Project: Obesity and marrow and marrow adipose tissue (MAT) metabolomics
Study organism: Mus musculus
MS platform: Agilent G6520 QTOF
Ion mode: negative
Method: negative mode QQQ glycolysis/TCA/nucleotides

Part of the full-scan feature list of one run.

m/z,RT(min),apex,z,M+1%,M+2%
380.977,2.36,4.9e2,-,-,-
210.933,2.39,7.4e2,-,-,-
287.914,2.39,3.7e2,-,-,-
473.282,2.41,7.6e2,-,-,-
413.110,2.41,6.3e2,-,-,-
325.181,2.41,4.4e2,-,-,-
162.839,2.43,4.9e2,-,-,-
312.913,2.43,3.0e2,-,-,-
364.890,2.44,6.5e2,-,-,-
258.920,2.49,5.4e2,-,-,-
249.974,2.49,4.3e2,-,-,-
330.921,2.51,6.6e2,-,-,-
160.842,2.51,3.9e2,-,-,-
339.202,2.53,7.0e2,-,-,-
287.910,2.53,3.6e2,-,-,-
292.891,2.58,4.3e2,-,-,-
277.146,2.63,6.8e2,-,-,-
421.222,2.63,4.3e2,-,-,-
303.231,2.64,3.5e2,-,-,-
234.923,2.71,5.5e2,-,-,-
311.292,2.77,4.5e2,-,-,-
322.167,2.81,8.0e2,-,-,-
162.839,2.81,3.5e2,-,-,-
312.907,2.82,3.6e2,-,-,-
364.887,2.84,4.6e2,-,-,-
277.142,2.84,3.2e2,-,-,-
292.891,2.86,4.9e2,-,-,-
272.885,2.91,5.9e2,-,-,-
469.001,2.91,3.6e2,-,-,-
313.045,2.91,3.3e2,-,-,-
246.049,2.92,6.2e2,-,-,-
248.044,2.92,5.3e2,-,-,-
194.907,2.94,5.3e2,-,-,-
310.905,2.94,3.0e2,-,-,-
325.019,2.97,4.3e2,-,-,-
171.139,2.97,3.6e2,-,-,-
234.922,3.01,5.5e2,-,-,-
101.025,3.01,5.3e2,-,-,-
292.896,3.01,4.7e2,-,-,-
421.227,3.01,3.2e2,-,-,-
364.893,3.02,4.0e2,-,-,-
336.901,3.02,3.0e2,-,-,-
585.343,3.04,4.1e2,-,-,-
501.260,3.04,3.2e2,-,-,-
233.923,3.06,6.1e2,-,-,-
241.218,3.07,8.1e2,-,-,-
134.047,3.07,7.1e2,-,-,-
517.274,3.09,2.8e2,-,-,-
116.072,3.14,4.7e2,-,-,-
272.886,3.16,3.7e2,-,-,-
487.276,3.17,4.6e2,-,-,-
980.016,3.19,2.7e2,-,-,-
258.924,3.21,4.2e2,-,-,-
160.841,3.21,3.7e2,-,-,-
427.129,3.22,8.2e2,-,-,-
285.271,3.22,3.3e2,-,-,-
313.041,3.24,5.0e2,-,-,-
277.145,3.26,6.5e2,-,-,-
468.994,3.26,6.0e2,-,-,-
364.888,3.31,4.8e2,-,-,-
258.921,3.32,5.5e2,-,-,-
403.198,3.34,6.9e2,-,-,-
207.071,3.39,7.8e2,-,-,-
253.216,3.41,4.5e2,-,-,-
246.050,3.44,4.3e2,-,-,-
153.023,3.47,5.3e2,-,-,-
461.255,3.49,4.7e2,-,-,-
292.898,3.49,4.6e2,-,-,-
282.251,3.52,5.7e2,-,-,-
477.232,3.54,5.5e2,-,-,-
160.841,3.57,4.9e2,-,-,-
336.898,3.57,3.5e2,-,-,-
116.071,3.59,4.9e2,-,-,-
227.200,3.60,5.0e2,-,-,-
487.279,3.62,3.7e2,-,-,-
287.912,3.64,4.9e2,-,-,-
345.148,3.64,4.0e2,-,-,-
253.219,3.67,5.7e2,-,-,-
310.904,3.69,5.2e2,-,-,-
207.068,3.72,6.2e2,-,-,-
217.053,3.75,4.6e2,-,-,-
233.922,3.75,4.3e2,-,-,-
258.922,3.80,7.2e2,-,-,-
210.932,3.85,7.7e2,-,-,-
227.202,3.85,7.5e2,-,-,-
269.248,3.87,4.3e2,-,-,-
310.905,3.87,4.2e2,-,-,-
171.140,3.90,4.0e2,-,-,-
282.249,3.95,4.8e2,-,-,-
292.891,3.97,4.8e2,-,-,-
325.183,3.99,3.5e2,-,-,-
157.123,4.05,5.5e2,-,-,-
359.169,4.05,4.3e2,-,-,-
289.129,4.07,8.6e2,-,-,-
268.900,4.07,4.7e2,-,-,-
253.218,4.08,5.8e2,-,-,-
160.842,4.08,3.6e2,-,-,-
310.902,4.10,5.3e2,-,-,-
287.909,4.10,3.9e2,-,-,-
194.907,4.10,3.7e2,-,-,-
116.072,4.13,6.3e2,-,-,-
272.884,4.13,5.5e2,-,-,-
282.252,4.15,5.2e2,-,-,-
277.143,4.22,4.8e2,-,-,-
162.840,4.22,3.4e2,-,-,-
210.934,4.23,6.5e2,-,-,-
233.926,4.23,6.5e2,-,-,-
287.915,4.30,4.7e2,-,-,-
273.131,4.32,4.3e2,-,-,-
272.886,4.32,3.8e2,-,-,-
253.218,4.33,6.3e2,-,-,-
461.257,4.37,3.4e2,-,-,-
268.902,4.38,4.2e2,-,-,-
269.248,4.40,6.0e2,-,-,-
143.107,4.40,5.6e2,-,-,-
234.923,4.43,6.9e2,-,-,-
980.020,4.43,3.5e2,-,-,-
303.231,4.43,2.8e2,-,-,-
364.889,4.45,7.0e2,-,-,-
119.035,4.47,4.6e2,-,-,-
194.906,4.47,3.9e2,-,-,-
116.072,4.48,5.3e2,-,-,-
268.905,4.50,3.2e2,-,-,-
287.910,4.55,6.4e2,-,-,-
489.274,4.55,3.3e2,-,-,-
229.110,4.57,6.6e2,-,-,-
487.283,4.58,5.5e2,-,-,-
366.889,4.60,4.9e2,-,-,-
233.924,4.62,7.4e2,-,-,-
217.106,4.62,6.5e2,-,-,-
162.840,4.62,4.1e2,-,-,-
277.144,4.63,5.6e2,-,-,-
312.909,4.63,5.1e2,-,-,-
303.231,4.65,3.9e2,-,-,-
194.906,4.65,3.4e2,-,-,-
292.892,4.67,6.8e2,-,-,-
261.057,4.68,4.8e2,-,-,-
268.902,4.68,4.0e2,-,-,-
227.203,4.70,7.5e2,-,-,-
253.219,4.71,6.4e2,-,-,-
272.886,4.71,4.1e2,-,-,-
325.019,4.73,6.0e2,-,-,-
312.905,4.76,4.6e2,-,-,-
248.044,4.76,3.8e2,-,-,-
258.924,4.78,5.4e2,-,-,-
194.907,4.83,3.7e2,-,-,-
282.253,4.86,5.0e2,-,-,-
325.025,4.86,4.1e2,-,-,-
292.895,4.88,5.6e2,-,-,-
487.288,4.88,3.4e2,-,-,-
287.914,4.90,6.9e2,-,-,-
130.087,4.90,3.6e2,-,-,-
282.256,4.96,6.6e2,-,-,-
277.146,4.98,5.0e2,-,-,-
269.249,4.98,4.6e2,-,-,-
366.886,5.06,4.3e2,-,-,-
310.903,5.08,7.4e2,-,-,-
487.285,5.08,4.0e2,-,-,-
325.017,5.13,5.6e2,-,-,-
269.246,5.13,5.2e2,-,-,-
312.908,5.13,4.6e2,-,-,-
253.219,5.15,6.2e2,-,-,-
336.900,5.15,3.6e2,-,-,-
364.891,5.18,6.8e2,-,-,-
366.887,5.28,4.2e2,-,-,-
292.891,5.33,5.7e2,-,-,-
364.887,5.36,6.7e2,-,-,-
245.103,5.36,5.2e2,-,-,-
234.922,5.38,6.6e2,-,-,-
269.248,5.38,6.2e2,-,-,-
242.178,5.38,3.5e2,-,-,-
277.142,5.41,4.4e2,-,-,-
227.204,5.44,5.0e2,-,-,-
233.926,5.46,7.1e2,-,-,-
119.036,5.46,4.4e2,-,-,-
272.885,5.54,6.1e2,-,-,-
241.219,5.59,5.6e2,-,-,-
258.922,5.61,6.6e2,-,-,-
245.103,5.61,3.9e2,-,-,-
268.905,5.61,2.9e2,-,-,-
310.902,5.63,6.2e2,-,-,-
282.256,5.63,5.8e2,-,-,-
234.925,5.63,4.8e2,-,-,-
194.905,5.63,3.9e2,-,-,-
233.927,5.64,8.4e2,-,-,-
227.202,5.66,5.7e2,-,-,-
282.252,5.69,4.7e2,-,-,-
277.147,5.69,4.3e2,-,-,-
330.919,5.69,3.6e2,-,-,-
980.013,5.71,3.2e2,-,-,-
585.346,5.73,3.4e2,-,-,-
312.906,5.74,4.0e2,-,-,-
487.279,5.74,3.0e2,-,-,-
227.200,5.76,4.5e2,-,-,-
121.029,5.88,5.9e2,-,-,-
233.923,5.99,7.8e2,-,-,-
292.892,5.99,6.2e2,-,-,-
282.255,5.99,4.7e2,-,-,-
119.034,6.01,4.1e2,-,-,-
258.919,6.02,5.7e2,-,-,-
